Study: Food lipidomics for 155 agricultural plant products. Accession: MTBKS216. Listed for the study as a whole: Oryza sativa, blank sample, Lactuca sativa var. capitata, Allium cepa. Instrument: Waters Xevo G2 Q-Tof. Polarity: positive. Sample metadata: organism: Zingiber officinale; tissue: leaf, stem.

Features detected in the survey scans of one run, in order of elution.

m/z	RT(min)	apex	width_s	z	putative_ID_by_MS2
395.366	3.29	6.9e3	3	1
592.454	3.30	6.2e3	4	1
790.554	3.30	3.3e3	6	1
615.496	3.30	2.9e3	3	1
597.411	3.30	1.8e3	3	1
738.504	3.32	2.9e3	4	1
391.286	3.32	2.7e3	11	-
425.798	3.32	2.3e3	7	2
338.341	3.35	3.2e4	5	1
584.421	3.35	1.8e4	7	-
675.677	3.35	1.9e3	3	-
599.427	3.36	2.4e3	7	-
397.382	3.39	5.1e4	6	1	C29H49+
594.471	3.39	3.1e4	5	1
858.537	3.39	2.1e4	6	1
586.431	3.39	5.8e3	10	1
784.551	3.39	2.2e3	20	-
1175.864	3.42	1.7e3	5	-
245.190	3.45	5.7e3	5	-
153.128	3.45	2.2e3	8	-
551.422	3.47	1.5e5	6	1
568.424	3.47	4.3e4	8	-
569.429	3.47	3.2e4	6	1
953.557	3.47	1.1e4	8	-
419.314	3.47	5.3e3	8	1
533.412	3.47	3.2e3	6	-
175.149	3.47	1.8e3	10	-
740.518	3.49	1.2e4	6	-
613.419	3.49	5.5e3	6	1
585.433	3.49	3.9e3	5	-
954.609	3.52	4.8e5	6	1
834.531	3.52	3.5e4	6	1
613.478	3.52	2.4e4	6	-
996.642	3.52	3.8e3	7	-
798.559	3.52	1.8e3	18	-
615.488	3.52	1.8e3	11	-
860.550	3.56	1.8e4	5	-
833.513	3.56	1.3e4	8	-
760.510	3.56	6.4e3	6	-
851.548	3.56	6.3e3	6	-
959.564	3.56	4.3e3	7	1
743.483	3.56	3.3e3	5	-
876.559	3.59	3.7e3	5	1
778.533	3.61	1.1e5	9	1	PC 36:6, C44H76NO8P [M+H]+
930.612	3.61	6.1e3	4	1
810.539	3.61	2.0e3	10	-
736.487	3.62	4.1e3	4	1
741.515	3.63	1.9e3	6	-
568.425	3.67	2.6e4	8	1
726.504	3.67	1.4e4	6	-	PC 32:4, C40H72NO8P [M+H]+
808.548	3.67	2.6e3	12	-
956.625	3.71	2.4e5	9	1
852.555	3.71	6.6e4	8	-	PI 34:2, C43H79O13P [M+NH4]+
575.501	3.71	6.1e4	12	1
762.524	3.71	4.8e4	8	1	PG 34:3, C40H73O10P [M+NH4]+
573.485	3.71	3.7e4	8	1
551.422	3.71	3.2e4	8	1
745.499	3.71	3.1e4	9	-
754.537	3.71	9.3e3	14	1
766.541	3.71	5.0e3	8	1
431.350	3.71	4.2e3	9	-
745.496	3.75	1.6e4	10	-
806.545	3.75	2.1e3	14	-
794.566	3.78	2.0e5	8	1
615.486	3.78	2.3e4	12	-
775.532	3.78	2.1e4	11	1
335.257	3.78	1.9e4	6	-
834.590	3.78	1.0e4	8	-
1539.063	3.78	5.0e3	6	-
780.550	3.82	3.9e5	8	1	C44H78NO8P [M+H]+
738.507	3.82	3.7e4	6	1	PE 36:5, C41H72NO8P [M+H]+
764.539	3.82	3.2e4	8	1
747.515	3.82	2.1e4	13	-
760.508	3.82	8.1e3	13	-
702.504	3.82	6.3e3	9	-
814.555	3.82	5.9e3	10	-
1527.053	3.82	4.3e3	11	-
784.560	3.82	4.2e3	10	-
427.377	3.82	3.4e3	8	-
932.626	3.85	2.3e5	7	1
730.535	3.85	2.4e4	9	1	PC 32:2, C40H76NO8P [M+H]+
728.519	3.85	2.1e4	7	1
1491.041	3.85	7.7e3	13	-
743.541	3.85	6.1e3	15	1
599.501	3.85	5.1e3	11	-
958.643	3.89	1.3e5	7	1
429.371	3.89	2.7e4	15	-	C29H49O2+
768.557	3.89	1.4e4	11	1
549.486	3.89	8.9e3	11	-
839.570	3.89	5.8e3	11	-
425.798	3.93	1.9e3	17	2
756.551	3.96	4.5e5	9	1	PC 34:3, C42H78NO8P [M+H]+
551.502	3.96	2.5e4	15	1
1538.117	3.96	1.2e4	6	-
759.560	3.96	1.1e4	9	-
723.516	3.96	9.0e3	7	-
1513.101	3.96	3.0e3	6	-
1480.073	3.96	2.9e3	13	-
782.567	4.00	1.1e6	10	1
794.575	4.00	4.3e5	8	-
796.583	4.00	6.6e4	11	-
714.505	4.00	5.5e4	11	1	PE 34:3, C39H72NO8P [M+H]+
1564.128	4.00	1.4e4	6	1
1497.076	4.00	7.7e3	6	-
744.551	4.00	7.2e3	15	1
597.489	4.00	5.4e3	13	-
337.274	4.00	5.2e3	28	1
718.537	4.00	3.7e3	10	-
1562.107	4.00	2.3e3	10	-
1505.069	4.00	2.3e3	13	-
1454.037	4.00	2.0e3	13	-
750.530	4.00	2.0e3	8	-
836.610	4.00	1.8e3	6	-
1429.009	4.00	1.8e3	8	-
740.520	4.03	1.8e5	13	-	PE 36:4, C41H74NO8P [M+H]+
704.520	4.03	2.3e4	8	1
742.529	4.03	2.3e4	6	-
1469.060	4.03	1.7e4	8	1
1522.084	4.03	1.5e4	6	-
577.517	4.03	1.4e4	13	1
1481.039	4.03	9.0e3	11	1
687.495	4.03	6.0e3	8	1
767.557	4.03	4.2e3	10	-
1443.039	4.03	3.1e3	13	1
841.625	4.03	2.2e3	8	-
934.645	4.07	3.3e5	9	-
755.563	4.07	7.5e3	15	-
313.273	4.07	4.6e3	11	-
732.551	4.10	1.7e4	9	1
808.583	4.10	3.7e3	13	-
960.661	4.14	4.7e4	13	1
770.573	4.14	3.6e4	9	1
1446.064	4.14	1.7e3	11	-
758.567	4.18	1.7e6	9	1	C42H80NO8P [M+H]+
591.497	4.18	5.9e3	7	-
599.507	4.18	2.9e3	22	-
716.520	4.21	4.2e5	8	1
796.591	4.21	2.3e5	8	1
1474.086	4.21	4.7e4	6	1
617.513	4.21	3.5e4	13	-
1495.082	4.21	1.5e4	8	1
719.530	4.21	9.7e3	11	1
599.502	4.21	5.7e3	12	-
1500.075	4.21	5.0e3	10	-
619.523	4.21	5.0e3	11	1
1539.134	4.21	3.8e3	6	-
1498.094	4.21	3.7e3	11	1
766.555	4.21	2.5e3	6	-
910.647	4.25	1.7e4	8	-
951.588	4.25	4.3e3	11	-
1502.109	4.25	2.3e3	8	-
1458.052	4.25	1.9e3	10	-
784.583	4.28	2.8e5	11	1
742.537	4.28	3.9e4	6	1	PE 36:3, C41H76NO8P [M+H]+
1542.150	4.28	5.3e3	15	1
936.661	4.32	1.3e5	9	1
579.532	4.32	1.0e4	8	-
757.564	4.32	9.0e3	9	-
746.570	4.32	4.8e3	11	-
751.549	4.32	4.3e3	11	-
748.582	4.32	4.2e3	7	-
706.528	4.32	1.8e3	13	-
430.378	4.35	4.6e4	7	1
429.373	4.35	2.7e4	9	-
810.600	4.35	1.6e4	11	1
690.505	4.35	9.4e3	17	1
712.492	4.35	3.2e3	11	-
770.564	4.35	2.2e3	7	-
673.478	4.35	1.9e3	19	1
772.588	4.39	1.1e5	13	1
734.568	4.39	3.8e4	9	1
730.537	4.39	6.2e3	7	-
313.274	4.39	4.5e3	9	-
846.595	4.39	4.4e3	11	-
337.272	4.39	3.3e3	9	-
813.628	4.39	2.9e3	7	-
890.628	4.39	2.4e3	9	-
962.678	4.43	6.0e4	9	1
865.619	4.43	2.3e3	15	1
907.520	4.46	2.6e5	6	1
718.538	4.46	2.7e4	6	1	PE 34:1, C39H76NO8P [M+H]+
798.606	4.46	2.6e4	13	1
619.527	4.46	3.5e3	15	-
750.601	4.46	2.1e3	8	-
601.524	4.46	1.7e3	13	-
760.583	4.49	1.6e5	15	1	PC 34:1, C42H82NO8P [M+H]+
988.696	4.49	3.8e3	8	-
906.511	4.49	3.7e3	8	-
484.472	4.49	3.7e3	6	-
885.547	4.49	2.4e3	8	-
770.612	4.53	1.7e5	11	1	C44H84NO9+
752.602	4.53	6.3e4	7	-	C44H82NO8+
608.560	4.53	1.3e4	7	-
754.612	4.53	9.0e3	11	-
632.524	4.56	3.9e4	6	-	C39H70NO5+
744.556	4.60	2.7e4	7	1
786.601	4.63	2.2e5	11	1	PC 36:2, C44H84NO8P [M+H]+
511.470	4.63	2.1e3	7	-
771.575	4.65	3.4e3	5	-
774.609	4.68	2.5e4	6	-
537.534	4.68	1.0e4	5	1
595.527	4.68	4.3e3	5	-
755.626	4.68	2.7e3	5	-
844.656	4.68	2.0e3	11	-
964.697	4.71	1.1e4	5	1
776.615	4.71	9.5e3	13	1
812.620	4.74	1.3e4	17	1	PC 38:3, C46H86NO8P [M+H]+
608.526	4.78	6.9e4	7	1
592.502	4.78	5.0e3	10	-
573.490	4.78	2.6e3	12	-
649.555	4.78	2.0e3	10	-
622.544	4.78	1.8e3	10	-
613.487	4.78	1.7e3	10	-
816.659	4.81	4.1e4	9	1
800.628	4.81	1.2e4	10	1
591.500	4.81	6.8e3	9	-
650.565	4.81	2.2e3	13	-
634.542	4.85	1.2e5	7	1
337.273	4.85	5.7e3	9	-
676.583	4.85	5.7e3	7	-
618.519	4.85	5.6e3	10	-
662.571	4.85	3.9e3	10	1
990.710	4.85	3.4e3	7	-
691.513	4.85	1.7e3	34	-
762.601	4.88	4.6e3	14	-
778.635	4.91	1.2e4	6	1
599.503	4.91	5.4e3	10	1
430.377	4.93	5.1e3	7	1
891.528	4.93	2.2e3	4	1
780.637	4.95	2.0e4	8	1
798.647	4.98	6.8e4	6	1	C46H88NO9+
788.616	4.98	2.5e4	11	1	PC 36:1, C44H86NO8P [M+H]+
844.611	4.98	5.9e3	14	1
636.594	4.98	4.1e3	6	1
820.631	4.98	2.6e3	7	1
663.454	5.05	3.5e4	7	1	Tris(2,4-di-tert-butylphenyl)phosphate, C42H63O4P [M+H]+
830.672	5.05	1.4e4	7	1
680.483	5.05	9.3e3	6	-
772.586	5.05	8.3e3	7	1
910.541	5.05	3.1e3	9	1
680.584	5.05	1.9e3	10	1
610.540	5.09	2.3e5	7	1	DG 34:2, C37H68O5 [M+NH4]+
313.273	5.09	2.8e4	7	1
575.504	5.09	2.3e4	8	1
337.273	5.09	1.7e4	7	-
593.516	5.09	1.3e4	7	-	C37H68O5 [M+H]+
615.498	5.09	8.6e3	7	-
652.584	5.09	8.4e3	7	-
624.554	5.09	4.3e3	7	-
908.530	5.09	2.0e3	9	-
792.649	5.12	1.8e3	6	-
636.556	5.14	3.0e4	5	1	DG 36:3, C39H70O5 [M+NH4]+
565.567	5.14	9.7e3	4	1
814.635	5.14	8.7e3	9	1
601.517	5.14	1.7e3	6	-
619.528	5.16	2.6e3	6	-
885.556	5.19	1.6e4	6	1
858.624	5.19	9.5e3	7	1
870.623	5.19	4.2e3	7	-
804.650	5.19	3.6e3	7	-
813.667	5.19	2.6e3	4	-
654.608	5.21	2.1e3	9	-
894.442	5.22	4.2e3	7	-
893.543	5.24	5.9e5	7	1
892.535	5.26	4.6e4	7	-
907.520	5.26	3.0e3	8	1
570.442	5.26	2.5e3	10	-
891.524	5.26	1.8e3	8	-
844.685	5.30	1.3e5	6	1	C48H93NO10 [M+H]+
682.632	5.30	1.5e4	7	1
1019.738	5.32	5.9e3	5	-
871.573	5.32	5.9e3	17	1
870.695	5.32	4.1e3	5	-
625.558	5.32	2.2e3	4	-
552.430	5.34	9.0e3	14	1
806.667	5.34	2.2e3	8	-
788.612	5.34	2.0e3	14	-
656.617	5.37	3.6e3	6	-
661.574	5.37	1.9e3	5	-
612.553	5.40	3.7e4	6	1	DG 34:1, C37H70O5 [M+NH4]+
624.626	5.40	2.5e4	7	1
313.274	5.40	5.4e3	8	1
577.515	5.40	4.8e3	10	-
339.289	5.40	4.3e3	5	-
595.523	5.40	4.3e3	6	-
578.523	5.40	3.0e3	10	1
654.601	5.40	2.3e3	6	-
872.632	5.42	2.9e4	13	1	PS 42:2, C48H90NO10P [M+H]+
874.656	5.42	2.9e3	9	-
848.657	5.42	2.6e3	11	-
814.624	5.42	2.1e3	11	-
826.673	5.45	8.4e4	8	1	C48H91NO9 [M+H]+
808.662	5.45	2.2e4	8	-	C48H89NO8 [M+H]+
749.618	5.45	1.2e4	8	1
535.428	5.45	7.2e3	10	1
664.621	5.45	4.5e3	8	1
875.533	5.45	3.0e3	9	-
768.635	5.45	2.5e3	8	-
829.658	5.45	1.8e3	13	-
784.659	5.49	1.2e4	9	1
766.631	5.49	3.0e3	9	-
545.506	5.49	2.6e3	8	-
825.683	5.49	2.4e3	9	-
1003.758	5.49	2.3e3	6	1
858.699	5.53	2.3e4	7	-	C49H95NO10 [M+H]+
696.650	5.53	2.3e3	9	1
840.659	5.53	2.2e3	13	1
801.618	5.55	6.3e3	7	1
638.570	5.57	1.9e4	5	1	DG 36:2, C39H72O5 [M+NH4]+
664.585	5.60	2.0e3	4	1
782.577	5.60	1.8e3	5	-
640.621	5.61	1.5e4	5	1
670.631	5.63	2.5e3	4	-
593.601	5.63	1.9e3	7	1
843.655	5.63	1.9e3	5	-
690.502	5.65	2.7e3	16	-
593.593	5.65	2.4e3	7	1
854.683	5.66	2.6e4	5	1	C53H92NO7+
855.685	5.66	1.6e4	6	1
786.602	5.66	2.0e3	16	-
840.689	5.67	1.1e4	5	1
886.652	5.67	6.6e3	15	-
915.566	5.67	1.8e3	7	-
682.632	5.69	3.5e4	5	1	C42H83NO5 [M+H]+
652.624	5.69	4.5e3	5	1
782.567	5.69	2.5e3	27	-
822.672	5.69	2.0e3	6	1
978.752	5.71	3.6e3	5	1
887.654	5.72	3.5e3	11	-
816.651	5.74	4.1e3	10	-
872.715	5.75	7.0e4	7	1	C50H97NO10 [M+H]+
710.664	5.75	7.6e3	7	1
826.630	5.75	5.3e3	7	1
844.698	5.78	2.1e3	11	-
1046.769	5.80	3.0e4	9	1	C57H108NO15+
843.681	5.80	1.8e4	6	-
814.628	5.80	1.3e4	8	1	PE 41:2, C46H88NO8P [M+H]+
1051.726	5.80	4.5e3	7	1
845.687	5.80	2.1e3	4	-
887.567	5.83	2.1e3	9	1
854.686	5.85	1.0e4	6	1
872.567	5.85	2.9e3	11	-
654.636	5.86	7.2e3	5	-
684.647	5.87	2.6e4	5	1
830.683	5.87	5.6e3	9	-
519.295	5.88	6.8e3	4	-
517.294	5.88	6.7e3	4	-
640.586	5.90	1.7e3	6	1
666.637	5.93	3.6e4	5	1
854.704	5.93	3.5e4	6	1
1046.784	5.93	1.1e4	7	1
836.695	5.93	7.9e3	5	1
868.682	5.93	2.2e3	7	-
696.648	5.95	9.2e3	5	1
798.634	5.95	8.3e3	7	1
900.666	5.95	3.4e3	14	1
840.678	5.95	1.8e3	10	1
856.698	5.97	1.4e5	7	1	*OCC1OC(OC2CCC3(C)C(=CCC4C3CCC3(C)C(C(C)CCC(CC)C(C)C)CCC43)C2)C(O)C(O)C1O with * = one 18:2 acyl chain, C53H90O7 [M+NH4]+
397.382	5.97	6.5e3	5	1
425.288	5.97	2.3e3	6	-
861.660	5.97	1.9e3	7	-
886.733	5.99	4.0e3	8	-
818.683	6.02	2.7e4	7	1	C50H92NO7+
1072.800	6.02	5.0e3	5	1
1060.785	6.02	4.2e3	6	-
823.660	6.02	2.3e3	8	-
997.786	6.02	2.1e3	5	-
840.654	6.02	1.9e3	9	-
828.644	6.04	5.9e4	7	1	PE 42:2, C47H90NO8P [M+H]+
383.365	6.04	4.3e3	7	-
824.678	6.04	3.0e3	16	-
765.618	6.04	2.7e3	7	1
1002.767	6.04	2.0e3	5	1
747.605	6.06	7.2e3	16	-
690.505	6.06	2.8e3	19	-
831.687	6.08	7.3e3	13	1
844.702	6.08	4.0e3	9	-
784.649	6.08	2.5e3	18	-
714.505	6.08	2.4e3	67	1
871.570	6.11	3.6e5	9	1
668.652	6.11	6.2e4	7	1
845.699	6.11	4.3e3	9	1
698.664	6.11	4.1e3	7	-
569.427	6.11	2.3e3	21	-
1054.775	6.11	1.9e3	13	1
1022.785	6.14	2.0e4	10	1	C59H108NO12+
832.698	6.17	1.3e5	8	1	Sitoindoside I, C51H90O7 [M+NH4]+
397.382	6.17	1.9e4	10	1
401.289	6.17	7.4e3	8	1
680.654	6.17	5.3e3	8	-
797.669	6.17	1.9e3	12	-
569.436	6.17	1.9e3	19	1
1048.800	6.21	7.1e4	8	1	C61H110NO12+
782.642	6.21	1.5e4	8	1
900.750	6.24	3.0e3	6	1
885.722	6.24	1.8e3	8	-
1079.762	6.24	1.7e3	9	-
858.717	6.28	3.1e4	8	1
870.693	6.28	1.1e4	21	1	PC 42:2, C50H96NO8P [M+H]+
1075.812	6.28	6.9e3	9	1
